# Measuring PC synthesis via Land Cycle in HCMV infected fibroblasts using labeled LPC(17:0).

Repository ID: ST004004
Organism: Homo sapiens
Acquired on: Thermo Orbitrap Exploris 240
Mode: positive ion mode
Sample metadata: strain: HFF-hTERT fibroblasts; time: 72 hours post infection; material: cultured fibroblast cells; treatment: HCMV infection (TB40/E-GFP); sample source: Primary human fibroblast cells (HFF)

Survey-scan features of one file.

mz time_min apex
940.8272 12.26 1.2e5
563.5033 12.26 1.2e5
913.7001 12.26 1.0e5
565.5184 12.26 9.2e4
662.6084 12.26 8.5e4
914.7661 12.26 8.3e4
467.1649 12.26 8.2e4
680.6341 12.27 5.8e5
1022.9099 12.27 1.3e5
626.2344 12.27 1.2e5
762.2185 12.27 1.0e5
660.6138 12.27 9.3e4
642.6182 12.28 8.2e5
1480.3255 12.28 3.2e5
923.7285 12.28 2.0e5
684.6656 12.28 1.7e5
1896.7419 12.28 1.5e5
1023.9151 12.28 1.5e5
1518.3425 12.28 1.4e5
663.5479 12.28 1.2e5
1485.3557 12.28 1.1e5
674.5049 12.28 8.5e4
1272.1578 12.29 8.5e5
1267.2030 12.29 7.4e5
925.8061 12.29 3.6e5
938.8170 12.29 3.5e5
718.6496 12.29 3.4e5
712.6968 12.29 2.7e5
1250.1733 12.29 2.4e5
1351.2969 12.29 1.8e5
832.7754 12.29 1.4e5
802.7431 12.29 1.3e5
506.4205 12.29 8.1e4
779.6325 12.30 9.7e4
723.6051 12.30 8.6e4
700.6350 12.31 9.2e4
1298.1737 12.32 3.4e5
1506.3415 12.32 2.2e5
1294.2219 12.33 3.1e5
1293.2187 12.33 2.4e5
